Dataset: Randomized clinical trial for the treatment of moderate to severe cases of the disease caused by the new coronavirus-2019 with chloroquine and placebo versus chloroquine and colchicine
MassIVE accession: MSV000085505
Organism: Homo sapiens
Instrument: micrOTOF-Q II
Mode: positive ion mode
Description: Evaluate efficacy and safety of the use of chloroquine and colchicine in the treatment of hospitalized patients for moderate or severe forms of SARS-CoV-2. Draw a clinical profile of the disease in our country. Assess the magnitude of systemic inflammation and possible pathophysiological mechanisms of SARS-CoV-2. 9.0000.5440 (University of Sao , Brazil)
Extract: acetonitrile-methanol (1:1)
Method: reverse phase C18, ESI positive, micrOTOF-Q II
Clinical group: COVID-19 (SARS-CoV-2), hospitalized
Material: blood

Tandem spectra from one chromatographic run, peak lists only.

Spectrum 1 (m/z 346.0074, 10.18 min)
m/z & relative abundance \\
96.0500 & 2285 \\
106.0395 & 2654 \\
112.0984 & 5369 \\
123.0311 & 3889 \\
246.0070 & 2469 \\
262.9669 & 2530 \\
283.2112 & 3026 \\
285.0588 & 3334 \\
288.0872 & 2285 \\
302.0206 & 9999 \\
303.0202 & 3764 \\
303.9625 & 3517 \\
327.0422 & 2161 \\
344.0590 & 8211 \\

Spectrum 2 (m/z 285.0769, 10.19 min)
m/z & relative abundance \\
91.0474 & 466 \\
93.0553 & 211 \\
103.8508 & 106 \\
113.9836 & 97 \\
118.0612 & 1091 \\
125.0136 & 457 \\
126.0115 & 185 \\
152.0017 & 457 \\
177.0173 & 440 \\
257.0793 & 765 \\
259.1464 & 325 \\
285.0739 & 9999 \\

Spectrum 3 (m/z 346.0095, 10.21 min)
m/z & relative abundance \\
96.0582 & 7829 \\
97.0685 & 4905 \\
111.0860 & 7075 \\
112.0933 & 9999 \\
136.0513 & 3207 \\
258.0146 & 4339 \\
283.2745 & 3207 \\
284.1953 & 3490 \\
286.1119 & 3962 \\
299.0389 & 4151 \\
300.0097 & 3773 \\
302.0187 & 6886 \\
344.0569 & 2924 \\
344.3129 & 3490 \\

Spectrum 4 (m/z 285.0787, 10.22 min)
m/z & relative abundance \\
91.0476 & 378 \\
97.0957 & 288 \\
102.0413 & 255 \\
104.0420 & 633 \\
117.0650 & 501 \\
118.0580 & 247 \\
127.0033 & 238 \\
129.1219 & 493 \\
153.1184 & 271 \\
165.0629 & 296 \\
257.0880 & 1011 \\
258.1041 & 419 \\
259.0852 & 509 \\
285.0757 & 9999 \\

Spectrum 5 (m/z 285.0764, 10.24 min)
m/z & relative abundance \\
91.0536 & 409 \\
104.0470 & 908 \\
105.0330 & 400 \\
112.0076 & 311 \\
113.0086 & 454 \\
116.0420 & 471 \\
117.0688 & 356 \\
118.0606 & 347 \\
122.9896 & 347 \\
125.0125 & 1219 \\
139.0066 & 311 \\
257.0718 & 1415 \\
281.7069 & 169 \\
285.0749 & 9999 \\

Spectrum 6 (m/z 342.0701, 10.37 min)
m/z & relative abundance \\
98.9980 & 2353 \\
105.0388 & 3059 \\
107.0661 & 2293 \\
121.0541 & 2353 \\
146.0170 & 2353 \\
254.0313 & 1588 \\
262.0682 & 2646 \\
276.0921 & 1529 \\
298.0138 & 2293 \\
299.0172 & 1824 \\
309.1870 & 1765 \\
325.0506 & 9999 \\
327.0413 & 3117 \\
340.2635 & 4235 \\

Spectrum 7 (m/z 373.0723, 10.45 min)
m/z & relative abundance \\
103.0291 & 197 \\
113.0287 & 254 \\
123.0304 & 1105 \\
229.7579 & 296 \\
270.2473 & 431 \\
279.1387 & 244 \\
295.0376 & 239 \\
296.0563 & 451 \\
297.0625 & 669 \\
308.9893 & 213 \\
312.0599 & 218 \\
315.1979 & 239 \\
337.3656 & 265 \\
373.0714 & 9999 \\

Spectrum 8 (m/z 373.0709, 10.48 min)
m/z & relative abundance \\
113.0391 & 279 \\
123.0269 & 1404 \\
256.0253 & 164 \\
258.0234 & 178 \\
261.0862 & 206 \\
270.2378 & 272 \\
272.0391 & 171 \\
296.0408 & 185 \\
297.0540 & 1254 \\
298.0589 & 394 \\
299.0609 & 338 \\
311.0767 & 167 \\
313.0382 & 212 \\
373.0706 & 9999 \\

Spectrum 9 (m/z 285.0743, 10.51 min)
m/z & relative abundance \\
91.0517 & 390 \\
100.9891 & 294 \\
105.0290 & 286 \\
119.0563 & 571 \\
121.0229 & 381 \\
125.0297 & 364 \\
145.0626 & 303 \\
148.0762 & 346 \\
198.2413 & 147 \\
257.0938 & 407 \\
259.0849 & 268 \\
264.0329 & 312 \\
285.0767 & 9999 \\

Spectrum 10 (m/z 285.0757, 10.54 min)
m/z & relative abundance \\
89.0117 & 259 \\
90.0380 & 429 \\
104.0422 & 778 \\
117.0557 & 500 \\
122.9925 & 286 \\
125.0056 & 456 \\
127.0138 & 366 \\
132.0546 & 313 \\
144.0692 & 411 \\
150.0046 & 286 \\
152.0089 & 563 \\
154.0354 & 375 \\
269.0640 & 268 \\
285.0743 & 9999 \\

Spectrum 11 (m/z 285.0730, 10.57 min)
m/z & relative abundance \\
90.0398 & 504 \\
91.0465 & 382 \\
100.9928 & 408 \\
105.0286 & 365 \\
107.9582 & 295 \\
114.0265 & 382 \\
118.0604 & 730 \\
125.0096 & 434 \\
127.0120 & 330 \\
154.0427 & 339 \\
193.0799 & 391 \\
257.0830 & 730 \\
257.2484 & 330 \\
285.0766 & 9999 \\

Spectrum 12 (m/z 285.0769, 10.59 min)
m/z & relative abundance \\
91.0508 & 288 \\
98.9951 & 288 \\
104.0472 & 591 \\
105.0323 & 296 \\
113.0001 & 327 \\
117.0438 & 342 \\
118.0669 & 420 \\
125.0122 & 770 \\
140.0189 & 459 \\
144.0590 & 676 \\
151.9655 & 319 \\
223.9547 & 311 \\
257.0793 & 1229 \\
285.0736 & 9999 \\

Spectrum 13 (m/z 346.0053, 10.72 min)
m/z & relative abundance \\
97.0703 & 3332 \\
99.0832 & 6074 \\
112.0957 & 3703 \\
114.9307 & 2741 \\
134.0138 & 2666 \\
136.0512 & 2888 \\
143.9832 & 3259 \\
262.9723 & 4519 \\
279.8390 & 2815 \\
286.1785 & 1777 \\
302.0098 & 9999 \\
302.8942 & 1333 \\
303.0003 & 3481 \\
322.1179 & 2074 \\

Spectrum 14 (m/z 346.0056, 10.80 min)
m/z & relative abundance \\
97.0687 & 4443 \\
99.0887 & 3999 \\
112.0956 & 7778 \\
116.9799 & 2888 \\
117.9665 & 5224 \\
155.1630 & 3332 \\
259.0206 & 3444 \\
277.2108 & 3667 \\
295.1558 & 3889 \\
295.2127 & 3889 \\
302.0214 & 9999 \\
303.0821 & 3110 \\
330.8134 & 5331 \\
346.0041 & 5444 \\

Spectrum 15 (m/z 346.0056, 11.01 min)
m/z & relative abundance \\
100.9511 & 2624 \\
112.0879 & 3188 \\
116.9929 & 2063 \\
121.0574 & 2187 \\
258.0208 & 4936 \\
273.1485 & 2812 \\
301.1779 & 1999 \\
302.0174 & 9999 \\
303.0048 & 2187 \\
303.9173 & 2563 \\
310.1983 & 2500 \\
320.0346 & 2187 \\
327.1893 & 5126 \\
343.9970 & 2250 \\

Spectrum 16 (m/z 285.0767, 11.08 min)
m/z & relative abundance \\
91.0629 & 292 \\
104.0516 & 306 \\
117.0535 & 213 \\
118.0608 & 299 \\
125.0079 & 319 \\
126.0177 & 332 \\
127.0035 & 326 \\
132.0378 & 272 \\
140.0199 & 213 \\
154.0432 & 259 \\
255.0640 & 432 \\
258.0851 & 253 \\
280.9055 & 312 \\
285.0792 & 9999 \\

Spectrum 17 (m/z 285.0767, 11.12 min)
m/z & relative abundance \\
91.0489 & 742 \\
100.0071 & 571 \\
114.0314 & 301 \\
118.0670 & 421 \\
119.0679 & 771 \\
125.0398 & 451 \\
127.0066 & 301 \\
154.0427 & 641 \\
166.9989 & 321 \\
168.0118 & 421 \\
179.0125 & 431 \\
194.0984 & 361 \\
257.0554 & 531 \\
285.0751 & 9999 \\

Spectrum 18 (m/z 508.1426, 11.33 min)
m/z & relative abundance \\
106.0582 & 9999 \\
107.0575 & 2871 \\
114.0351 & 6996 \\
118.9557 & 2422 \\
134.0604 & 2063 \\
292.0765 & 3364 \\
324.1335 & 4484 \\
350.1111 & 4350 \\
355.8296 & 2018 \\
382.9051 & 2063 \\
389.9160 & 1972 \\
400.8922 & 2287 \\
437.2523 & 2152 \\
494.8349 & 2152 \\

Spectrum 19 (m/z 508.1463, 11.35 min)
m/z & relative abundance \\
99.0806 & 1507 \\
106.0649 & 9364 \\
107.0585 & 2182 \\
113.0443 & 1706 \\
115.0880 & 1548 \\
132.0224 & 1706 \\
264.0946 & 1904 \\
276.1224 & 2539 \\
307.1180 & 1627 \\
324.1259 & 3730 \\
350.1226 & 9999 \\
352.1108 & 3452 \\
374.6609 & 1983 \\
375.8503 & 1548 \\

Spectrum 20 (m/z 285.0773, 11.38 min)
m/z & relative abundance \\
89.0316 & 298 \\
91.0476 & 986 \\
100.0135 & 255 \\
100.9945 & 408 \\
104.0344 & 357 \\
105.0363 & 383 \\
114.0018 & 289 \\
117.0487 & 315 \\
132.9660 & 451 \\
144.0592 & 332 \\
152.0243 & 408 \\
257.2495 & 332 \\
270.0408 & 281 \\
285.0754 & 9999 \\

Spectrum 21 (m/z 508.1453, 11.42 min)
m/z & relative abundance \\
106.0590 & 7729 \\
107.0837 & 972 \\
264.0976 & 1047 \\
308.1220 & 1097 \\
324.1362 & 2394 \\
325.1500 & 1421 \\
333.1144 & 1222 \\
350.1041 & 9999 \\
351.1160 & 1072 \\
352.0959 & 1047 \\
380.7937 & 1022 \\
393.1707 & 1122 \\
402.6616 & 1097 \\
491.2200 & 1147 \\

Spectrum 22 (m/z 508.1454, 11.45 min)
m/z & relative abundance \\
106.0645 & 9530 \\
132.0493 & 1284 \\
198.8838 & 1136 \\
264.0863 & 3161 \\
276.1220 & 1185 \\
289.0934 & 1407 \\
292.0914 & 1160 \\
310.0883 & 1037 \\
314.9355 & 1111 \\
350.1241 & 9999 \\
351.8516 & 1062 \\
373.8412 & 1062 \\
415.1036 & 1555 \\
484.9145 & 1062 \\

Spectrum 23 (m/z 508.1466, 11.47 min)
m/z & relative abundance \\
106.0629 & 9999 \\
107.0645 & 1540 \\
114.0240 & 1730 \\
200.1037 & 1393 \\
264.0957 & 2531 \\
278.8716 & 928 \\
324.1277 & 1413 \\
334.1544 & 992 \\
340.9265 & 1076 \\
350.1077 & 2805 \\
351.1265 & 928 \\
371.0917 & 1034 \\
389.9732 & 1160 \\
438.2744 & 1076 \\

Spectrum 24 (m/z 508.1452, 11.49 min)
m/z & relative abundance \\
99.0773 & 977 \\
100.0723 & 1203 \\
106.0649 & 9999 \\
124.9999 & 996 \\
143.0894 & 977 \\
292.1036 & 1015 \\
324.1360 & 3364 \\
333.0941 & 1071 \\
333.8907 & 977 \\
346.0151 & 959 \\
349.1100 & 940 \\
349.2207 & 1071 \\
350.1120 & 6689 \\
351.1080 & 2536 \\

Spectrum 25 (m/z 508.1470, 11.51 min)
m/z & relative abundance \\
106.0636 & 9999 \\
114.0485 & 1186 \\
118.0377 & 985 \\
132.0329 & 839 \\
307.1220 & 1003 \\
324.1278 & 1113 \\
325.2394 & 857 \\
341.8368 & 1040 \\
350.1111 & 6972 \\
351.1188 & 1295 \\
353.2209 & 857 \\
355.7860 & 876 \\
410.9233 & 1022 \\
414.9297 & 931 \\

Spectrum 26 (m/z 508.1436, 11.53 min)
m/z & relative abundance \\
106.0637 & 9999 \\
106.9604 & 887 \\
107.0669 & 1296 \\
114.0309 & 1007 \\
118.0921 & 887 \\
265.0976 & 1075 \\
280.9153 & 887 \\
293.0947 & 1330 \\
324.1257 & 1365 \\
337.8535 & 1194 \\
350.1068 & 5034 \\
352.1143 & 973 \\
367.0294 & 819 \\
407.7984 & 870 \\

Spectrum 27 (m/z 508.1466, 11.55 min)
m/z & relative abundance \\
106.0624 & 9999 \\
114.0302 & 660 \\
138.0368 & 550 \\
264.0980 & 1463 \\
292.0775 & 616 \\
306.1433 & 572 \\
307.1265 & 583 \\
324.1515 & 638 \\
350.1135 & 4509 \\
351.1169 & 1463 \\
353.0556 & 539 \\
386.9217 & 583 \\
409.8915 & 583 \\
414.8495 & 517 \\

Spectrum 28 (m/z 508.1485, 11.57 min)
m/z & relative abundance \\
106.0638 & 9999 \\
114.0289 & 1258 \\
132.0462 & 575 \\
273.8086 & 446 \\
295.9162 & 466 \\
324.1355 & 624 \\
335.2465 & 426 \\
350.1125 & 4253 \\
351.1123 & 634 \\
382.2108 & 446 \\
392.2036 & 505 \\
399.8259 & 436 \\
412.9985 & 456 \\
467.1731 & 416 \\

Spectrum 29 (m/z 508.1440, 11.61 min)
m/z & relative abundance \\
103.0300 & 806 \\
106.0638 & 9999 \\
107.0585 & 821 \\
114.0251 & 2539 \\
264.0949 & 1094 \\
265.0626 & 866 \\
275.0815 & 699 \\
292.0831 & 1824 \\
304.0066 & 806 \\
324.1403 & 3313 \\
350.1160 & 7294 \\
352.1080 & 866 \\
414.3033 & 1291 \\
450.8281 & 775 \\

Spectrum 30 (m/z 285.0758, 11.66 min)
m/z & relative abundance \\
105.0198 & 186 \\
113.0130 & 238 \\
116.0459 & 269 \\
117.0466 & 269 \\
119.0838 & 228 \\
120.0859 & 290 \\
123.0072 & 518 \\
125.0193 & 218 \\
128.0219 & 269 \\
165.0654 & 394 \\
255.0550 & 300 \\
257.0830 & 643 \\
280.0336 & 539 \\
285.0746 & 9999 \\

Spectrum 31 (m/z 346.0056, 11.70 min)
m/z & relative abundance \\
98.9740 & 4694 \\
101.0274 & 3774 \\
112.0938 & 9999 \\
117.0676 & 4794 \\
118.0489 & 5410 \\
268.0927 & 3571 \\
283.0528 & 3571 \\
284.2365 & 3366 \\
291.0634 & 2856 \\
292.9995 & 3774 \\
302.0015 & 4794 \\
306.0813 & 4082 \\
326.2311 & 3264 \\
344.3053 & 2654 \\

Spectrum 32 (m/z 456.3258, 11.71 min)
m/z & relative abundance \\
103.0350 & 801 \\
111.1077 & 675 \\
124.9928 & 844 \\
278.2202 & 548 \\
300.8906 & 1076 \\
309.1145 & 928 \\
338.1741 & 738 \\
338.8817 & 717 \\
347.0028 & 844 \\
374.7691 & 865 \\
399.0318 & 612 \\
433.8674 & 527 \\
440.8259 & 717 \\
456.3315 & 9999 \\

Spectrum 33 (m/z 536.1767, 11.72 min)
m/z & relative abundance \\
99.0878 & 9999 \\
100.0706 & 3623 \\
106.0651 & 8319 \\
143.1081 & 2551 \\
313.0656 & 2617 \\
327.0915 & 3020 \\
350.1126 & 5371 \\
369.9107 & 2885 \\
414.2931 & 2551 \\
420.0674 & 3154 \\
425.9323 & 2954 \\
459.0977 & 3354 \\
474.2887 & 2885 \\
518.3204 & 2751 \\

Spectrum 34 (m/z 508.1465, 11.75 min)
m/z & relative abundance \\
96.0432 & 529 \\
106.0609 & 9999 \\
114.0238 & 1150 \\
115.9896 & 473 \\
118.0653 & 668 \\
264.0884 & 510 \\
265.0903 & 992 \\
272.8947 & 538 \\
303.9539 & 519 \\
324.1273 & 1688 \\
333.1160 & 547 \\
350.1093 & 4416 \\
351.1172 & 1104 \\
498.2137 & 473 \\

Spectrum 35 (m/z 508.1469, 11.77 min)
m/z & relative abundance \\
106.0639 & 9999 \\
108.0463 & 588 \\
114.0420 & 1308 \\
115.0555 & 564 \\
118.0631 & 1728 \\
160.0399 & 576 \\
192.0422 & 552 \\
264.1078 & 936 \\
305.1174 & 792 \\
324.1323 & 624 \\
333.0923 & 1069 \\
350.1096 & 5834 \\
351.1144 & 780 \\
400.0390 & 552 \\

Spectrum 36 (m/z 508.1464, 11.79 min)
m/z & relative abundance \\
87.0510 & 836 \\
105.0241 & 785 \\
106.0648 & 9999 \\
107.0645 & 1946 \\
114.0600 & 768 \\
118.0596 & 1177 \\
121.0051 & 1024 \\
264.0916 & 2082 \\
265.0904 & 1382 \\
333.0952 & 1467 \\
339.8290 & 922 \\
350.1118 & 5683 \\
351.1061 & 1229 \\
352.8961 & 870 \\

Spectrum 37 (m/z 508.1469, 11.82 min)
m/z & relative abundance \\
91.0593 & 729 \\
105.0367 & 717 \\
106.0658 & 9999 \\
107.0647 & 1743 \\
114.0327 & 3498 \\
116.0303 & 729 \\
118.0644 & 1026 \\
132.0421 & 655 \\
292.0883 & 989 \\
324.1305 & 1632 \\
331.8609 & 754 \\
350.1140 & 6191 \\
350.2614 & 742 \\
351.1161 & 1644 \\

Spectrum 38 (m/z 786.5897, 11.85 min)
m/z & relative abundance \\
125.0084 & 7058 \\
159.0920 & 9999 \\
206.0460 & 7256 \\
291.9664 & 6861 \\
340.2484 & 7256 \\
361.2903 & 7646 \\
419.1356 & 7844 \\
456.8964 & 8234 \\
578.0051 & 7449 \\
581.8679 & 6668 \\
603.5121 & 7058 \\
674.0177 & 7256 \\
734.2682 & 6861 \\
763.8702 & 6861 \\

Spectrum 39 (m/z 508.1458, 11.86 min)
m/z & relative abundance \\
106.0621 & 9999 \\
107.0613 & 726 \\
114.0358 & 904 \\
116.0351 & 447 \\
118.0551 & 447 \\
132.0392 & 447 \\
264.0952 & 1362 \\
278.9055 & 537 \\
292.0813 & 795 \\
324.1353 & 2346 \\
341.0984 & 447 \\
350.1114 & 7812 \\
384.9046 & 567 \\
416.9175 & 428 \\

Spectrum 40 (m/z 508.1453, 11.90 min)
m/z & relative abundance \\
106.0623 & 9999 \\
107.0635 & 1830 \\
114.0040 & 970 \\
116.0403 & 873 \\
276.1490 & 606 \\
292.0809 & 1115 \\
293.7462 & 666 \\
305.1534 & 1188 \\
324.1277 & 861 \\
333.0877 & 970 \\
350.1163 & 7782 \\
351.1089 & 836 \\
352.1079 & 1273 \\
480.7916 & 666 \\

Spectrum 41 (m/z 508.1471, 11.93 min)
m/z & relative abundance \\
106.0627 & 9999 \\
108.0643 & 669 \\
114.0262 & 1793 \\
134.0721 & 619 \\
264.0990 & 2146 \\
281.8627 & 543 \\
291.1093 & 745 \\
292.1039 & 707 \\
305.1049 & 972 \\
333.0805 & 555 \\
350.1160 & 8471 \\
351.1218 & 1439 \\
367.8741 & 606 \\
447.8866 & 543 \\

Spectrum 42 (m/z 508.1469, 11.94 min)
m/z & relative abundance \\
92.0519 & 503 \\
97.0860 & 461 \\
106.0644 & 9999 \\
107.0679 & 523 \\
114.0241 & 1087 \\
133.0434 & 523 \\
146.0571 & 461 \\
305.1042 & 1374 \\
322.1110 & 472 \\
324.1287 & 1067 \\
350.1115 & 7363 \\
351.1286 & 666 \\
351.9618 & 492 \\
352.1039 & 913 \\

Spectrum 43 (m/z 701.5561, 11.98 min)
m/z & relative abundance \\
104.0992 & 2221 \\
110.0843 & 2121 \\
345.9925 & 2778 \\
412.9579 & 2070 \\
414.2621 & 2171 \\
449.0492 & 2627 \\
527.8318 & 2273 \\
547.7860 & 2323 \\
606.9317 & 1970 \\
624.8048 & 2070 \\
627.0712 & 2221 \\
630.9869 & 2575 \\
631.2305 & 2121 \\
701.5565 & 9999 \\

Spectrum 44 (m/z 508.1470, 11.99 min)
m/z & relative abundance \\
106.0606 & 9999 \\
107.0572 & 951 \\
114.0289 & 1307 \\
125.0442 & 618 \\
128.0441 & 1236 \\
157.1069 & 713 \\
264.0950 & 1628 \\
292.0966 & 1665 \\
293.0929 & 654 \\
305.0804 & 713 \\
333.0858 & 1070 \\
350.1207 & 3806 \\
351.1207 & 2710 \\
352.1150 & 963 \\

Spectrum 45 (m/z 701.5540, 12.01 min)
m/z & relative abundance \\
47.9542 & 5529 \\
281.9445 & 4575 \\
300.1017 & 5316 \\
342.0141 & 9999 \\
353.0850 & 6062 \\
379.9860 & 4575 \\
397.9442 & 6170 \\
416.9203 & 4360 \\
484.0902 & 4891 \\
526.2187 & 4466 \\
527.8551 & 4679 \\
587.8759 & 4360 \\
625.8990 & 5637 \\
668.8118 & 4360 \\

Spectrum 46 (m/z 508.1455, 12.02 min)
m/z & relative abundance \\
106.0623 & 9999 \\
114.0395 & 1766 \\
118.0557 & 462 \\
264.0888 & 715 \\
292.0940 & 978 \\
305.0816 & 815 \\
307.0923 & 607 \\
350.1110 & 4565 \\
351.1053 & 824 \\
373.8599 & 498 \\
379.0836 & 489 \\
391.2290 & 480 \\
422.8064 & 507 \\
442.9317 & 607 \\

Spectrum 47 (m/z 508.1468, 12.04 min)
m/z & relative abundance \\
106.0626 & 9999 \\
107.0638 & 704 \\
114.0372 & 1084 \\
264.1012 & 1241 \\
276.1166 & 455 \\
305.0963 & 828 \\
324.1324 & 1010 \\
333.0842 & 786 \\
334.0842 & 546 \\
350.1159 & 3642 \\
351.1212 & 538 \\
352.1027 & 637 \\
353.9118 & 530 \\
465.6574 & 521 \\

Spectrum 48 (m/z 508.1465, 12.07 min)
m/z & relative abundance \\
106.0635 & 9999 \\
107.0726 & 688 \\
114.0065 & 497 \\
116.0297 & 1185 \\
141.0727 & 464 \\
264.0933 & 1027 \\
276.1478 & 572 \\
292.0952 & 1533 \\
305.1072 & 597 \\
324.1405 & 878 \\
350.1111 & 4863 \\
351.1131 & 2063 \\
352.0959 & 779 \\
464.5500 & 729 \\

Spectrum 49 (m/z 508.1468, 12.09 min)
m/z & relative abundance \\
99.0868 & 546 \\
100.0705 & 666 \\
106.0631 & 9999 \\
114.0028 & 1055 \\
116.0239 & 611 \\
118.0612 & 962 \\
147.0441 & 629 \\
264.1120 & 870 \\
335.0743 & 694 \\
346.0276 & 573 \\
350.1098 & 7031 \\
351.1051 & 897 \\
352.6887 & 573 \\
466.1980 & 611 \\

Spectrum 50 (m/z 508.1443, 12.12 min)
m/z & relative abundance \\
95.0555 & 384 \\
106.0606 & 9999 \\
107.0571 & 597 \\
114.0329 & 1684 \\
116.0278 & 682 \\
124.0206 & 391 \\
264.0929 & 1144 \\
293.1110 & 526 \\
307.0930 & 732 \\
324.1347 & 1109 \\
333.0913 & 718 \\
350.1153 & 2715 \\
351.1105 & 995 \\
387.9026 & 398 \\

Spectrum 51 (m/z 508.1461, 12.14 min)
m/z & relative abundance \\
91.0432 & 396 \\
106.0631 & 9999 \\
107.0647 & 1022 \\
113.9994 & 430 \\
117.0338 & 343 \\
120.0681 & 625 \\
292.0862 & 679 \\
305.1128 & 692 \\
324.1483 & 806 \\
333.0954 & 1411 \\
349.9303 & 484 \\
350.1079 & 4589 \\
351.1190 & 948 \\
474.0667 & 370 \\

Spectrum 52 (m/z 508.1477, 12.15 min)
m/z & relative abundance \\
106.0647 & 9999 \\
107.0627 & 1654 \\
114.0325 & 1786 \\
115.0559 & 614 \\
118.0617 & 1219 \\
264.1042 & 803 \\
292.0845 & 1333 \\
305.0926 & 643 \\
324.1441 & 822 \\
350.1151 & 7636 \\
351.1057 & 1267 \\
352.1050 & 1512 \\
454.3242 & 558 \\
464.8733 & 548 \\

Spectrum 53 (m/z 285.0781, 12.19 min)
m/z & relative abundance \\
93.0640 & 152 \\
98.1287 & 209 \\
105.0078 & 193 \\
118.0579 & 353 \\
126.0314 & 225 \\
137.0267 & 265 \\
138.0070 & 361 \\
142.9464 & 177 \\
143.0511 & 506 \\
217.0648 & 249 \\
257.0834 & 594 \\
259.0753 & 281 \\
268.0662 & 289 \\
285.0753 & 9999 \\

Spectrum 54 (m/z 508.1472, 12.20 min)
m/z & relative abundance \\
106.0603 & 9999 \\
107.0676 & 1273 \\
113.9989 & 687 \\
114.0498 & 895 \\
116.0314 & 746 \\
118.0631 & 1114 \\
128.0476 & 1194 \\
264.0902 & 706 \\
292.0853 & 1642 \\
305.0951 & 915 \\
306.0864 & 687 \\
324.1355 & 2378 \\
333.0883 & 856 \\
350.1191 & 7939 \\

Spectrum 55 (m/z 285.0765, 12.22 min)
m/z & relative abundance \\
91.0419 & 476 \\
98.9940 & 327 \\
113.9940 & 397 \\
117.0623 & 972 \\
118.0555 & 486 \\
119.0693 & 575 \\
125.0107 & 536 \\
126.0127 & 407 \\
139.0104 & 516 \\
154.0376 & 407 \\
165.0182 & 466 \\
207.0813 & 427 \\
254.2293 & 317 \\
285.0726 & 9999 \\

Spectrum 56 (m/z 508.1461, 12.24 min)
m/z & relative abundance \\
106.0630 & 9999 \\
107.0683 & 372 \\
114.0334 & 2066 \\
118.0588 & 821 \\
264.0936 & 1421 \\
265.0817 & 352 \\
265.1703 & 345 \\
292.0932 & 1153 \\
324.1361 & 926 \\
333.0853 & 737 \\
349.1033 & 482 \\
350.1196 & 3618 \\
352.1253 & 841 \\
374.9596 & 352 \\

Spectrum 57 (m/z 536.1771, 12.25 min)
m/z & relative abundance \\
99.0839 & 9325 \\
100.0688 & 1047 \\
106.0615 & 9999 \\
107.0658 & 1256 \\
113.9941 & 1047 \\
114.0505 & 2070 \\
143.0322 & 1047 \\
320.1267 & 1023 \\
333.0828 & 1628 \\
350.1137 & 6699 \\
366.0016 & 1116 \\
470.8739 & 1047 \\
474.1574 & 1837 \\
511.2782 & 1163 \\

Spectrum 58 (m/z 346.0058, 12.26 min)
m/z & relative abundance \\
100.9517 & 2771 \\
112.0933 & 9594 \\
113.9672 & 2702 \\
258.0328 & 2702 \\
263.0034 & 3310 \\
281.7083 & 1689 \\
300.0474 & 2905 \\
302.0167 & 9999 \\
304.0265 & 1621 \\
307.0469 & 3513 \\
327.1808 & 2364 \\
327.3203 & 2702 \\
328.2193 & 3108 \\
344.3506 & 2702 \\

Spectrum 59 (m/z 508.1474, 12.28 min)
m/z & relative abundance \\
99.0869 & 854 \\
105.0673 & 522 \\
106.0646 & 9999 \\
107.0648 & 2353 \\
114.0257 & 2068 \\
120.0821 & 493 \\
160.0367 & 787 \\
264.0948 & 1632 \\
292.0970 & 1310 \\
305.1136 & 635 \\
324.1303 & 1091 \\
333.0777 & 892 \\
350.1139 & 6035 \\
351.1143 & 1859 \\

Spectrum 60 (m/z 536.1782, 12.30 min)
m/z & relative abundance \\
99.0844 & 6044 \\
100.0657 & 729 \\
106.0649 & 9999 \\
107.0631 & 853 \\
114.0406 & 821 \\
333.0944 & 1131 \\
334.1445 & 821 \\
336.8706 & 868 \\
350.1168 & 4326 \\
351.1112 & 930 \\
356.8808 & 713 \\
474.2346 & 1023 \\
494.0862 & 744 \\
513.8867 & 853 \\
